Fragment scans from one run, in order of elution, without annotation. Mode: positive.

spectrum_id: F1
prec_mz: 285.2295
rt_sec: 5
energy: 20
mass: [59.0610, 155.0817, 198.1494, 64.9757, 164.9836, 218.1536, 114.0924, 100.1112, 267.1725]
rel: [1.000, 0.200, 0.193, 0.170, 0.143, 0.132, 0.054, 0.054, 0.040]

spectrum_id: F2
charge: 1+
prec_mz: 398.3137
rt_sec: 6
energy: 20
mass: [59.0615, 340.2623, 64.9785, 234.9138, 345.3146, 60.0622, 322.2518, 96.0815]
rel: [1.000, 0.246, 0.151, 0.135, 0.116, 0.078, 0.076, 0.056]

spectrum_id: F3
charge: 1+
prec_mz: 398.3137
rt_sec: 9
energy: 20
mass: [59.0615, 340.2587, 322.2464, 149.0250, 42.0352, 362.3539, 190.9396, 338.8983]
rel: [1.000, 0.262, 0.174, 0.082, 0.063, 0.054, 0.049, 0.044]

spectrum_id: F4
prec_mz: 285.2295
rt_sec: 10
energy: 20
mass: [59.0612, 137.0791, 139.0481, 46.0384, 109.0732, 99.0418, 95.0485, 128.9536, 165.9854]
rel: [1.000, 0.119, 0.116, 0.088, 0.065, 0.063, 0.062, 0.050, 0.047]

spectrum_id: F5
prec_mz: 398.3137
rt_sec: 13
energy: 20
mass: [59.0611, 149.0219, 340.2584, 322.2531, 341.2583, 100.1096, 268.0940, 190.9398, 64.9785]
rel: [1.000, 0.356, 0.270, 0.204, 0.079, 0.065, 0.056, 0.045, 0.043]

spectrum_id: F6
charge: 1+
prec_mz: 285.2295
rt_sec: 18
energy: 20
mass: [59.0605, 80.9509, 152.0677]
rel: [1.000, 0.089, 0.052]

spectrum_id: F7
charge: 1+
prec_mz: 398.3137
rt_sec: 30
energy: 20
mass: [59.0608, 340.2576, 322.2494, 314.8779, 149.0227, 353.3390, 156.1357, 341.2559, 89.0605, 188.9698, 190.9397, 107.0892, 233.1167, 122.0838]
rel: [1.000, 0.573, 0.331, 0.133, 0.107, 0.099, 0.098, 0.097, 0.090, 0.087, 0.073, 0.073, 0.067, 0.042]

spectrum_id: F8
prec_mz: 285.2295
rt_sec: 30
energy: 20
mass: [59.0603, 64.9760, 106.9636, 229.7851, 120.1030, 139.0888, 71.0870, 55.0531]
rel: [1.000, 0.142, 0.077, 0.072, 0.065, 0.059, 0.059, 0.055]

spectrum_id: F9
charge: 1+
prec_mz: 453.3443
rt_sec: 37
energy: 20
mass: [453.3420, 435.3297, 100.1127, 226.1931, 322.2479, 89.0596, 83.0844, 436.3354, 209.1623, 45.0325, 239.1472, 133.0837, 296.2593, 435.8957, 371.1643, 190.9447, 227.1736, 340.7651, 186.9119, 341.7396]
rel: [1.000, 0.416, 0.141, 0.129, 0.085, 0.076, 0.061, 0.053, 0.052, 0.049, 0.046, 0.042, 0.041, 0.030, 0.030, 0.027, 0.022, 0.021, 0.020, 0.018]

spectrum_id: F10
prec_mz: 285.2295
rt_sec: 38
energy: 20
mass: [59.0607, 161.0602, 88.1131]
rel: [1.000, 0.127, 0.046]

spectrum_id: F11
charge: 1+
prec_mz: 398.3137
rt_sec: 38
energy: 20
mass: [59.0601, 322.2467, 340.2584, 149.0228, 185.0114, 341.1289, 114.0925, 128.9536, 343.9597, 234.9183, 315.3011]
rel: [1.000, 0.728, 0.568, 0.415, 0.139, 0.115, 0.094, 0.076, 0.058, 0.043, 0.042]

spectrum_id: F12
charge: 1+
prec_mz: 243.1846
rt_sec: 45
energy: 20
mass: [104.1076]
rel: [1.000]

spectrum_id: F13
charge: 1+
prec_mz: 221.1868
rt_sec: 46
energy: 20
mass: [104.1075]
rel: [1.000]

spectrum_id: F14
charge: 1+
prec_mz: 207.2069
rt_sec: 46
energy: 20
mass: [104.1075]
rel: [1.000]

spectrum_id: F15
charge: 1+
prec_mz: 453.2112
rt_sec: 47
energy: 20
mass: [453.2102, 407.1330, 114.8943, 228.1605, 257.9922, 108.9466, 435.3322, 244.8749, 112.8967, 209.0108, 243.9183, 96.9254, 117.0563, 224.9939, 181.0101, 103.0951, 365.1148, 257.2502, 238.9332]
rel: [1.000, 0.032, 0.031, 0.031, 0.030, 0.030, 0.028, 0.025, 0.025, 0.023, 0.022, 0.022, 0.020, 0.020, 0.016, 0.014, 0.013, 0.010, 0.006]

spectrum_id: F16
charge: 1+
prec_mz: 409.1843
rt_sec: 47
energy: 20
mass: [409.1852, 177.1583, 216.8831, 98.9234, 136.0809, 209.1185, 171.1217, 137.0473, 231.9337, 366.1565, 97.1034, 185.9633, 263.0756, 373.2010, 122.9237]
rel: [1.000, 0.135, 0.107, 0.104, 0.080, 0.057, 0.052, 0.051, 0.042, 0.041, 0.036, 0.036, 0.028, 0.028, 0.023]

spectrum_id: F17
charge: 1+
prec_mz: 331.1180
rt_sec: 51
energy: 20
mass: [59.0617, 173.1009, 139.0361, 111.0826, 331.1152, 111.0429, 137.0442, 278.0607]
rel: [1.000, 0.744, 0.586, 0.454, 0.350, 0.317, 0.265, 0.095]

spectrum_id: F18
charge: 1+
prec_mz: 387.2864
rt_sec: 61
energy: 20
mass: [59.0612, 85.0406, 189.1620, 185.0752, 57.0694, 141.1283, 43.0541, 299.2277]
rel: [1.000, 0.108, 0.058, 0.056, 0.049, 0.049, 0.048, 0.044]

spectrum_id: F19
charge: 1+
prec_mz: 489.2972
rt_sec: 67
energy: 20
mass: [75.0924, 59.0606, 151.1127, 181.0609, 341.1679, 134.9833, 337.2732, 202.8895, 60.0651, 332.1690, 333.0940, 137.0468, 89.0576, 377.2538, 315.0964, 74.0960]
rel: [1.000, 0.437, 0.118, 0.112, 0.087, 0.080, 0.070, 0.065, 0.065, 0.061, 0.057, 0.054, 0.052, 0.045, 0.044, 0.041]

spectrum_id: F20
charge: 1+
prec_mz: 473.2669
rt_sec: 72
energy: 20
mass: [59.0606, 271.1260, 175.0036, 85.0253]
rel: [1.000, 0.049, 0.047, 0.040]

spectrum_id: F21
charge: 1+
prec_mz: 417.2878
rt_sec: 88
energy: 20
mass: [137.0454, 417.2866, 59.0611, 191.1082]
rel: [1.000, 0.428, 0.100, 0.054]

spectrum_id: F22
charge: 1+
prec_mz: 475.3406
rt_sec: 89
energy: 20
mass: [59.0608, 417.2856, 137.0466, 109.0661]
rel: [1.000, 0.130, 0.045, 0.042]

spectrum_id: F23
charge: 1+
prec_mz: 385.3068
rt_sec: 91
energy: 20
mass: [59.0612, 81.0689]
rel: [1.000, 0.041]

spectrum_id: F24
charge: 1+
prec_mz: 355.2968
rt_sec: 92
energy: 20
mass: [59.0610, 107.0677, 45.0350, 73.0448, 113.0368, 161.1311, 42.0330, 226.1477, 133.1074, 67.0544, 97.0997, 123.1177, 163.1492, 337.2618, 85.1020]
rel: [1.000, 0.144, 0.131, 0.113, 0.106, 0.103, 0.097, 0.092, 0.088, 0.086, 0.078, 0.070, 0.052, 0.048, 0.046]

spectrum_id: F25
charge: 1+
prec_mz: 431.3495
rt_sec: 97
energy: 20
mass: [59.0611, 340.2573, 125.0598, 151.1506, 131.0821]
rel: [1.000, 0.055, 0.053, 0.046, 0.046]

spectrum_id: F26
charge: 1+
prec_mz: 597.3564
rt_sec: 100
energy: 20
mass: [59.0607, 184.0718, 597.3560, 177.1158, 337.2108, 88.0746, 185.0776, 547.1799, 505.3542, 86.0959]
rel: [1.000, 0.229, 0.161, 0.072, 0.069, 0.067, 0.059, 0.047, 0.045, 0.043]

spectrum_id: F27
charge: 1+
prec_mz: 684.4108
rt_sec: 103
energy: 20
mass: [184.0725, 666.3953, 684.4065, 124.9982, 626.3541, 428.1651, 526.3424, 535.3956, 198.1051, 358.3100, 185.9443, 284.1268, 313.2739, 341.1163, 608.4837, 554.2040]
rel: [1.000, 0.542, 0.336, 0.128, 0.108, 0.107, 0.096, 0.077, 0.064, 0.063, 0.062, 0.061, 0.050, 0.049, 0.048, 0.040]

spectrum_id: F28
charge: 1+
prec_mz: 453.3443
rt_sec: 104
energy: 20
mass: [453.3431, 435.3330, 59.0594, 209.1659, 174.1323, 371.1624, 45.0349, 210.1478, 435.1705, 128.9526, 348.9225, 340.2588, 322.2462, 437.0141, 400.3566, 248.8945, 436.3393]
rel: [1.000, 0.319, 0.168, 0.082, 0.082, 0.070, 0.061, 0.049, 0.045, 0.044, 0.035, 0.032, 0.027, 0.027, 0.019, 0.016, 0.015]

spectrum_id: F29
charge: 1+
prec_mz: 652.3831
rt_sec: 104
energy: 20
mass: [184.0729, 652.3862, 511.3192, 641.1163, 512.3230, 570.0024, 592.2497, 45.0325, 179.1073, 175.0916, 253.0888, 335.2480, 489.8408, 175.1508, 454.3693, 496.3385]
rel: [1.000, 0.427, 0.247, 0.115, 0.113, 0.108, 0.092, 0.074, 0.071, 0.067, 0.065, 0.056, 0.051, 0.050, 0.045, 0.045]

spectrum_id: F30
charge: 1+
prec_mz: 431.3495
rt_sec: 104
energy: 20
mass: [59.0610]
rel: [1.000]

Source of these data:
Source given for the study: Mesocricetus auratus
MS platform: Agilent 6545 QTOF
Study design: Untargeted lipidomics of Syrian hamster brain across hibernation stages: torpor, arousal and euthermic control. The study uses iterative MS/MS to annotate brain lipids and re-identify a methylated lysophosphatidic acid that increases in torpor.
Sample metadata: material: Brain; chromatography: Reversed phase; Agilent InfinityLab Poroshell 120 EC-C18 (100 x 3mm,2.7um)
Study: Advanced Lipidomics Using UHPLC-ESI-QTOF-MS/MS Reveals Novel Lipids in Hibernating Syrian Hamsters
